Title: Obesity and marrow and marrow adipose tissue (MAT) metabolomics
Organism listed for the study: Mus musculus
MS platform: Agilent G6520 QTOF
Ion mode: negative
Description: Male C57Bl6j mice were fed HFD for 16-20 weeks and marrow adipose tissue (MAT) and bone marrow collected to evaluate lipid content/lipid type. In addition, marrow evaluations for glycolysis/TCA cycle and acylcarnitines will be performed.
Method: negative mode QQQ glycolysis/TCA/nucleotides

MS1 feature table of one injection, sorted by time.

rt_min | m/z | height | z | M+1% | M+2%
4.88 | 270.901 | 4.7e2 | - | - | -
4.88 | 293.180 | 3.7e2 | - | - | -
4.93 | 248.046 | 7.8e2 | - | - | -
4.95 | 489.285 | 6.6e2 | - | - | -
4.95 | 171.138 | 6.0e2 | - | - | -
4.95 | 380.978 | 3.9e2 | - | - | -
4.97 | 274.051 | 7.1e2 | - | - | -
4.97 | 345.093 | 6.1e2 | - | - | -
4.97 | 311.169 | 5.9e2 | - | - | -
4.98 | 621.319 | 4.6e2 | - | - | -
5.00 | 289.910 | 5.3e2 | - | - | -
5.00 | 356.994 | 4.2e2 | - | - | -
5.02 | 257.935 | 5.4e2 | - | - | -
5.03 | 199.098 | 5.9e2 | - | - | -
5.03 | 245.106 | 3.7e2 | - | - | -
5.03 | 365.890 | 3.5e2 | - | - | -
5.05 | 174.955 | 5.5e2 | - | - | -
5.05 | 325.186 | 4.5e2 | - | - | -
5.06 | 330.974 | 4.3e2 | - | - | -
5.06 | 180.992 | 4.2e2 | - | - | -
5.06 | 461.268 | 3.9e2 | - | - | -
5.06 | 282.252 | 3.4e2 | - | - | -
5.08 | 370.871 | 5.9e2 | - | - | -
5.10 | 261.059 | 6.4e2 | - | - | -
5.10 | 116.073 | 6.0e2 | - | - | -
5.10 | 245.102 | 5.5e2 | - | - | -
5.11 | 327.019 | 6.0e2 | - | - | -
5.11 | 311.905 | 5.7e2 | - | - | -
5.11 | 332.915 | 3.6e2 | - | - | -
5.11 | 209.068 | 3.5e2 | - | - | -
5.13 | 339.037 | 7.5e2 | - | - | -
5.13 | 275.113 | 3.6e2 | - | - | -
5.13 | 503.265 | 3.4e2 | - | - | -
5.15 | 339.035 | 7.5e2 | - | - | -
5.15 | 176.047 | 6.6e2 | - | - | -
5.15 | 325.181 | 4.0e2 | - | - | -
5.15 | 111.000 | 3.8e2 | - | - | -
5.16 | 153.868 | 5.8e2 | - | - | -
5.16 | 311.173 | 4.7e2 | - | - | -
5.20 | 253.217 | 6.7e2 | - | - | -
5.21 | 290.908 | 5.0e2 | - | - | -
5.21 | 313.906 | 3.5e2 | - | - | -
5.21 | 276.932 | 3.4e2 | - | - | -
5.23 | 127.077 | 5.7e2 | - | - | -
5.23 | 199.803 | 5.2e2 | - | - | -
5.23 | 285.102 | 4.2e2 | - | - | -
5.26 | 270.899 | 6.2e2 | - | - | -
5.26 | 470.255 | 3.9e2 | - | - | -
5.28 | 329.096 | 5.9e2 | - | - | -
5.28 | 259.923 | 3.7e2 | - | - | -
5.30 | 487.282 | 6.3e2 | - | - | -
5.30 | 130.993 | 4.3e2 | - | - | -
5.31 | 242.176 | 6.0e2 | - | - | -
5.31 | 198.954 | 5.4e2 | - | - | -
5.31 | 356.995 | 3.5e2 | - | - | -
5.33 | 311.911 | 5.2e2 | - | - | -
5.33 | 230.986 | 4.1e2 | - | - | -
5.35 | 111.000 | 3.9e2 | - | - | -
5.35 | 282.251 | 3.7e2 | - | - | -
5.36 | 274.056 | 5.0e2 | - | - | -
5.38 | 168.990 | 8.0e2 | - | - | -
5.38 | 345.089 | 5.4e2 | - | - | -
5.38 | 332.916 | 5.1e2 | - | - | -
5.38 | 503.272 | 4.2e2 | - | - | -
5.38 | 341.034 | 4.1e2 | - | - | -
5.38 | 430.972 | 3.9e2 | - | - | -
5.40 | 421.222 | 6.2e2 | - | - | -
5.40 | 274.053 | 5.0e2 | - | - | -
5.40 | 314.910 | 4.1e2 | - | - | -
5.41 | 489.275 | 6.1e2 | - | - | -
5.43 | 253.218 | 6.6e2 | - | - | -
5.43 | 346.879 | 4.5e2 | - | - | -
5.45 | 248.043 | 6.4e2 | - | - | -
5.45 | 293.178 | 4.8e2 | - | - | -
5.46 | 257.928 | 6.2e2 | - | - | -
5.46 | 101.062 | 3.4e2 | - | - | -
5.48 | 327.014 | 6.5e2 | - | - | -
5.48 | 329.926 | 4.1e2 | - | - | -
5.50 | 168.987 | 6.5e2 | - | - | -
5.50 | 270.896 | 4.7e2 | - | - | -
5.51 | 261.057 | 8.4e2 | - | - | -
5.51 | 143.072 | 8.2e2 | - | - | -
5.51 | 311.168 | 5.9e2 | - | - | -
5.51 | 289.910 | 4.1e2 | - | - | -
5.55 | 350.865 | 4.4e2 | - | - | -
5.55 | 208.073 | 4.4e2 | - | - | -
5.55 | 282.253 | 3.7e2 | - | - | -
5.56 | 111.004 | 6.2e2 | - | - | -
5.58 | 345.091 | 4.9e2 | - | - | -
5.58 | 130.992 | 4.7e2 | - | - | -
5.61 | 276.928 | 3.6e2 | - | - | -
5.63 | 285.102 | 5.5e2 | - | - | -
5.63 | 265.148 | 4.6e2 | - | - | -
5.65 | 350.860 | 4.9e2 | - | - | -
5.65 | 119.024 | 4.7e2 | - | - | -
5.66 | 259.926 | 4.0e2 | - | - | -
5.68 | 332.918 | 4.1e2 | - | - | -
5.68 | 270.899 | 3.4e2 | - | - | -
5.69 | 176.045 | 8.6e2 | - | - | -
5.69 | 330.972 | 4.7e2 | - | - | -
5.69 | 208.070 | 4.2e2 | - | - | -
5.69 | 529.285 | 4.1e2 | - | - | -
5.69 | 173.956 | 3.9e2 | - | - | -
5.69 | 209.068 | 3.5e2 | - | - | -
5.71 | 311.172 | 6.6e2 | - | - | -
5.71 | 290.905 | 3.6e2 | - | - | -
5.73 | 269.248 | 7.2e2 | - | - | -
5.73 | 199.805 | 6.8e2 | - | - | -
5.73 | 173.960 | 5.7e2 | - | - | -
5.73 | 489.278 | 3.6e2 | - | - | -
5.74 | 282.253 | 3.7e2 | - | - | -
5.76 | 241.218 | 6.7e2 | - | - | -
5.76 | 171.138 | 6.3e2 | - | - | -
5.76 | 311.909 | 5.6e2 | - | - | -
5.79 | 325.184 | 6.3e2 | - | - | -
5.79 | 209.934 | 5.2e2 | - | - | -
5.79 | 177.039 | 4.0e2 | - | - | -
5.81 | 268.899 | 4.9e2 | - | - | -
5.81 | 174.957 | 4.0e2 | - | - | -
5.83 | 248.045 | 7.3e2 | - | - | -
5.83 | 487.282 | 6.6e2 | - | - | -
5.86 | 127.041 | 6.7e2 | - | - | -
5.86 | 261.057 | 5.3e2 | - | - | -
5.86 | 265.151 | 4.0e2 | - | - | -
5.86 | 341.030 | 4.0e2 | - | - | -
5.89 | 314.907 | 4.6e2 | - | - | -
5.89 | 503.274 | 4.5e2 | - | - | -
5.89 | 116.073 | 4.1e2 | - | - | -
5.91 | 585.345 | 7.6e2 | - | - | -
5.93 | 129.056 | 8.6e2 | - | - | -
5.93 | 486.250 | 4.0e2 | - | - | -
5.96 | 176.045 | 7.3e2 | - | - | -
5.96 | 285.274 | 4.1e2 | - | - | -
5.96 | 489.276 | 3.5e2 | - | - | -
5.98 | 111.001 | 5.3e2 | - | - | -
5.99 | 269.250 | 6.4e2 | - | - | -
5.99 | 268.899 | 6.2e2 | - | - | -
5.99 | 380.975 | 5.0e2 | - | - | -
6.03 | 470.255 | 3.8e2 | - | - | -
6.04 | 253.217 | 7.1e2 | - | - | -
6.04 | 440.870 | 3.7e2 | - | - | -
6.06 | 311.167 | 5.3e2 | - | - | -
6.06 | 130.992 | 4.6e2 | - | - | -
6.06 | 346.877 | 4.5e2 | - | - | -
6.08 | 153.868 | 4.7e2 | - | - | -
6.09 | 461.263 | 4.1e2 | - | - | -
6.13 | 327.017 | 5.4e2 | - | - | -
6.13 | 119.033 | 5.2e2 | - | - | -
6.13 | 289.912 | 3.8e2 | - | - | -
6.14 | 171.136 | 5.8e2 | - | - | -
6.14 | 345.089 | 4.3e2 | - | - | -
6.16 | 265.149 | 5.9e2 | - | - | -
6.16 | 124.007 | 5.9e2 | - | - | -
6.19 | 274.056 | 5.9e2 | - | - | -
6.21 | 621.318 | 4.2e2 | - | - | -
6.21 | 172.841 | 3.8e2 | - | - | -
6.24 | 257.927 | 6.3e2 | - | - | -
6.28 | 388.133 | 5.4e2 | - | - | -
6.28 | 270.897 | 5.0e2 | - | - | -
6.28 | 487.277 | 4.7e2 | - | - | -
6.29 | 311.906 | 5.2e2 | - | - | -
6.31 | 180.989 | 4.3e2 | - | - | -
6.33 | 345.094 | 6.6e2 | - | - | -
6.33 | 274.050 | 6.6e2 | - | - | -
6.34 | 311.172 | 6.0e2 | - | - | -
6.34 | 346.875 | 3.9e2 | - | - | -
6.37 | 501.264 | 5.2e2 | - | - | -
6.37 | 174.957 | 4.6e2 | - | - | -
6.39 | 421.227 | 6.6e2 | - | - | -
6.39 | 470.254 | 4.9e2 | - | - | -
6.39 | 171.137 | 4.2e2 | - | - | -
6.39 | 341.033 | 4.1e2 | - | - | -
6.39 | 173.958 | 3.9e2 | - | - | -
6.41 | 339.033 | 7.9e2 | - | - | -
6.41 | 356.997 | 5.2e2 | - | - | -
6.42 | 135.895 | 3.8e2 | - | - | -
6.42 | 503.274 | 3.5e2 | - | - | -
6.44 | 257.932 | 6.8e2 | - | - | -
6.46 | 311.167 | 6.8e2 | - | - | -
6.46 | 289.907 | 4.9e2 | - | - | -
6.46 | 263.052 | 4.7e2 | - | - | -
6.46 | 472.248 | 4.5e2 | - | - | -
6.46 | 337.899 | 4.1e2 | - | - | -
6.46 | 461.266 | 3.6e2 | - | - | -
6.46 | 488.271 | 3.4e2 | - | - | -
6.49 | 345.091 | 8.1e2 | - | - | -
6.49 | 289.910 | 4.6e2 | - | - | -
6.51 | 329.096 | 6.7e2 | - | - | -
6.52 | 248.043 | 8.3e2 | - | - | -
6.52 | 327.017 | 7.0e2 | - | - | -
6.52 | 331.099 | 4.5e2 | - | - | -
6.52 | 415.176 | 3.8e2 | - | - | -
6.54 | 209.934 | 7.1e2 | - | - | -
6.56 | 257.929 | 7.4e2 | - | - | -
6.56 | 434.971 | 3.4e2 | - | - | -
6.57 | 396.866 | 5.2e2 | - | - | -
6.57 | 198.955 | 5.1e2 | - | - | -
6.57 | 311.913 | 4.3e2 | - | - | -
6.57 | 171.138 | 4.2e2 | - | - | -
6.57 | 276.932 | 3.6e2 | - | - | -
6.61 | 370.871 | 3.7e2 | - | - | -
6.62 | 259.925 | 4.6e2 | - | - | -
6.64 | 489.276 | 4.1e2 | - | - | -
6.67 | 461.271 | 3.5e2 | - | - | -
6.69 | 261.055 | 7.9e2 | - | - | -
6.69 | 341.034 | 3.7e2 | - | - | -
6.71 | 370.870 | 5.3e2 | - | - | -
6.71 | 345.094 | 5.2e2 | - | - | -
6.71 | 270.900 | 4.8e2 | - | - | -
6.71 | 110.998 | 3.7e2 | - | - | -
6.72 | 356.994 | 4.9e2 | - | - | -
6.72 | 316.065 | 3.9e2 | - | - | -
6.74 | 327.016 | 5.8e2 | - | - | -
6.77 | 174.955 | 5.1e2 | - | - | -
6.79 | 279.232 | 7.9e2 | - | - | -
6.79 | 290.907 | 5.8e2 | - | - | -
6.81 | 274.050 | 5.6e2 | - | - | -
6.87 | 274.054 | 7.8e2 | - | - | -
6.87 | 270.902 | 4.9e2 | - | - | -
6.87 | 325.184 | 3.7e2 | - | - | -
6.87 | 173.955 | 3.6e2 | - | - | -
6.89 | 248.045 | 8.0e2 | - | - | -
6.89 | 198.954 | 6.1e2 | - | - | -
6.91 | 345.091 | 6.2e2 | - | - | -
6.91 | 119.031 | 3.4e2 | - | - | -
6.94 | 250.980 | 4.4e2 | - | - | -
6.97 | 471.945 | 3.5e2 | - | - | -
6.99 | 585.341 | 7.2e2 | - | - | -
6.99 | 174.841 | 4.3e2 | - | - | -
7.00 | 489.278 | 4.4e2 | - | - | -
7.04 | 111.000 | 5.1e2 | - | - | -
7.04 | 155.865 | 4.1e2 | - | - | -
7.07 | 332.919 | 5.5e2 | - | - | -
7.07 | 501.267 | 3.6e2 | - | - | -
7.09 | 199.806 | 7.7e2 | - | - | -
7.09 | 274.051 | 6.4e2 | - | - | -
7.09 | 257.934 | 6.1e2 | - | - | -
7.09 | 380.977 | 4.1e2 | - | - | -
7.12 | 171.141 | 3.8e2 | - | - | -
7.14 | 171.138 | 5.7e2 | - | - | -
7.14 | 263.054 | 3.8e2 | - | - | -
7.15 | 365.888 | 4.6e2 | - | - | -
7.17 | 153.869 | 8.3e2 | - | - | -
7.17 | 370.868 | 5.2e2 | - | - | -
7.19 | 270.898 | 5.7e2 | - | - | -
7.20 | 327.016 | 6.7e2 | - | - | -
7.22 | 241.218 | 6.6e2 | - | - | -
7.22 | 263.057 | 3.7e2 | - | - | -
7.24 | 330.918 | 6.6e2 | - | - | -
7.27 | 311.170 | 7.9e2 | - | - | -
7.27 | 259.925 | 4.4e2 | - | - | -
7.27 | 282.253 | 3.8e2 | - | - | -
7.29 | 372.138 | 3.6e2 | - | - | -
7.30 | 176.043 | 6.3e2 | - | - | -
7.30 | 396.870 | 5.9e2 | - | - | -
7.32 | 330.922 | 7.8e2 | - | - | -
7.32 | 330.972 | 4.5e2 | - | - | -
7.34 | 487.283 | 6.5e2 | - | - | -
7.34 | 621.320 | 5.0e2 | - | - | -
7.37 | 346.879 | 4.8e2 | - | - | -
7.37 | 421.233 | 3.5e2 | - | - | -
7.39 | 180.992 | 3.8e2 | - | - | -
7.42 | 279.236 | 6.9e2 | - | - | -
7.42 | 208.071 | 4.6e2 | - | - | -
7.44 | 437.091 | 8.4e2 | - | - | -
7.44 | 327.017 | 7.5e2 | - | - | -
7.44 | 289.909 | 6.1e2 | - | - | -
7.44 | 198.957 | 4.3e2 | - | - | -
7.44 | 314.907 | 4.0e2 | - | - | -
7.47 | 269.249 | 7.2e2 | - | - | -
7.49 | 585.345 | 5.8e2 | - | - | -
7.52 | 470.254 | 4.3e2 | - | - | -
7.52 | 230.986 | 4.2e2 | - | - | -
7.54 | 396.868 | 5.6e2 | - | - | -
7.55 | 388.137 | 4.1e2 | - | - | -
7.57 | 370.870 | 5.9e2 | - | - | -
7.57 | 119.034 | 5.2e2 | - | - | -
7.57 | 155.867 | 3.8e2 | - | - | -
7.59 | 270.901 | 7.2e2 | - | - | -
7.59 | 330.979 | 4.6e2 | - | - | -
7.60 | 380.978 | 4.9e2 | - | - | -
7.63 | 311.170 | 5.8e2 | - | - | -
7.65 | 198.956 | 5.1e2 | - | - | -
7.65 | 174.955 | 5.1e2 | - | - | -
7.67 | 290.909 | 4.7e2 | - | - | -
7.68 | 330.919 | 7.6e2 | - | - | -
7.68 | 421.228 | 5.8e2 | - | - | -
7.68 | 339.038 | 5.7e2 | - | - | -
7.68 | 396.863 | 4.7e2 | - | - | -
7.68 | 172.841 | 3.8e2 | - | - | -
7.70 | 176.046 | 6.5e2 | - | - | -
7.70 | 259.920 | 4.1e2 | - | - | -
7.72 | 461.267 | 3.8e2 | - | - | -
7.72 | 388.129 | 3.6e2 | - | - | -
7.73 | 332.916 | 4.4e2 | - | - | -
7.75 | 421.226 | 4.4e2 | - | - | -
7.77 | 253.220 | 5.6e2 | - | - | -
7.77 | 164.839 | 4.6e2 | - | - | -
7.78 | 487.281 | 6.8e2 | - | - | -
7.78 | 316.063 | 5.2e2 | - | - | -
7.78 | 282.250 | 3.9e2 | - | - | -
7.80 | 270.898 | 5.9e2 | - | - | -
7.80 | 174.957 | 5.7e2 | - | - | -
7.80 | 111.002 | 4.7e2 | - | - | -
7.80 | 489.278 | 4.2e2 | - | - | -
7.82 | 263.058 | 3.8e2 | - | - | -
7.83 | 585.349 | 6.1e2 | - | - | -
7.85 | 59.014 | 4.2e2 | - | - | -
7.85 | 135.894 | 3.9e2 | - | - | -
7.87 | 173.958 | 4.3e2 | - | - | -
7.87 | 480.972 | 3.5e2 | - | - | -
7.88 | 176.044 | 5.4e2 | - | - | -
7.90 | 119.035 | 6.5e2 | - | - | -
7.90 | 290.906 | 5.1e2 | - | - | -
7.90 | 346.879 | 4.5e2 | - | - | -
7.92 | 325.189 | 4.9e2 | - | - | -
7.95 | 171.140 | 6.4e2 | - | - | -
7.97 | 487.287 | 5.4e2 | - | - | -
7.97 | 621.318 | 3.9e2 | - | - | -
7.98 | 330.976 | 4.2e2 | - | - | -
8.00 | 248.043 | 7.1e2 | - | - | -
8.00 | 330.927 | 5.2e2 | - | - | -
8.02 | 263.056 | 4.1e2 | - | - | -
8.03 | 341.035 | 4.8e2 | - | - | -
8.05 | 241.216 | 5.1e2 | - | - | -
8.05 | 180.991 | 4.3e2 | - | - | -
8.05 | 316.062 | 3.8e2 | - | - | -
8.07 | 311.171 | 5.1e2 | - | - | -
8.07 | 352.859 | 3.9e2 | - | - | -
8.08 | 472.253 | 3.7e2 | - | - | -
8.08 | 212.931 | 3.5e2 | - | - | -
8.10 | 269.250 | 6.8e2 | - | - | -
8.12 | 365.890 | 4.0e2 | - | - | -
8.12 | 155.865 | 3.7e2 | - | - | -
8.13 | 470.255 | 3.9e2 | - | - | -
8.15 | 265.148 | 4.2e2 | - | - | -
8.15 | 489.277 | 3.9e2 | - | - | -
8.17 | 270.899 | 4.6e2 | - | - | -
8.17 | 259.921 | 3.9e2 | - | - | -
8.17 | 348.874 | 3.4e2 | - | - | -
8.18 | 290.911 | 4.5e2 | - | - | -
8.20 | 311.909 | 5.6e2 | - | - | -
8.20 | 388.133 | 4.4e2 | - | - | -
8.20 | 326.019 | 4.2e2 | - | - | -
8.22 | 288.069 | 4.7e2 | - | - | -
8.22 | 119.033 | 4.0e2 | - | - | -
8.23 | 347.087 | 4.0e2 | - | - | -
8.25 | 314.907 | 3.8e2 | - | - | -
8.26 | 356.996 | 4.5e2 | - | - | -
8.26 | 501.266 | 4.3e2 | - | - | -
8.26 | 380.976 | 4.1e2 | - | - | -
8.28 | 289.907 | 4.8e2 | - | - | -
8.28 | 259.928 | 4.5e2 | - | - | -
8.30 | 253.217 | 7.5e2 | - | - | -
8.31 | 621.324 | 4.4e2 | - | - | -
8.31 | 174.839 | 3.8e2 | - | - | -
8.33 | 250.979 | 4.6e2 | - | - | -
8.36 | 171.139 | 6.1e2 | - | - | -
8.36 | 59.014 | 3.4e2 | - | - | -
8.40 | 241.218 | 6.7e2 | - | - | -
8.40 | 341.033 | 5.3e2 | - | - | -
8.43 | 199.806 | 6.8e2 | - | - | -
8.45 | 248.044 | 7.6e2 | - | - | -
8.45 | 230.985 | 4.1e2 | - | - | -
8.46 | 199.804 | 7.2e2 | - | - | -
8.46 | 269.248 | 6.2e2 | - | - | -
8.46 | 174.954 | 5.2e2 | - | - | -
8.46 | 421.232 | 3.6e2 | - | - | -
8.48 | 208.071 | 4.7e2 | - | - | -
8.50 | 209.934 | 8.7e2 | - | - | -
8.50 | 372.139 | 4.4e2 | - | - | -
8.50 | 314.905 | 4.1e2 | - | - | -
8.51 | 176.046 | 8.2e2 | - | - | -
8.53 | 585.344 | 7.1e2 | - | - | -
8.53 | 346.878 | 5.9e2 | - | - | -
8.55 | 285.103 | 3.8e2 | - | - | -
8.56 | 116.072 | 7.0e2 | - | - | -
8.56 | 276.050 | 5.2e2 | - | - | -
8.56 | 257.936 | 4.7e2 | - | - | -
8.56 | 263.056 | 3.6e2 | - | - | -
8.58 | 311.907 | 4.1e2 | - | - | -
8.60 | 326.024 | 5.3e2 | - | - | -
8.60 | 250.983 | 5.3e2 | - | - | -
8.63 | 270.900 | 5.0e2 | - | - | -
8.65 | 268.803 | 4.7e2 | - | - | -
8.65 | 304.065 | 4.3e2 | - | - | -
8.65 | 472.242 | 3.7e2 | - | - | -
8.66 | 486.255 | 4.0e2 | - | - | -
8.68 | 336.896 | 6.5e2 | - | - | -
8.68 | 461.273 | 4.1e2 | - | - | -
8.70 | 311.168 | 4.6e2 | - | - | -
8.70 | 94.925 | 3.7e2 | - | - | -
8.71 | 470.254 | 5.0e2 | - | - | -
8.71 | 396.869 | 4.2e2 | - | - | -
8.71 | 172.840 | 4.0e2 | - | - | -
8.75 | 289.909 | 5.0e2 | - | - | -
8.75 | 288.068 | 4.7e2 | - | - | -
8.76 | 198.955 | 4.3e2 | - | - | -
8.78 | 316.061 | 6.3e2 | - | - | -
8.78 | 152.882 | 6.1e2 | - | - | -
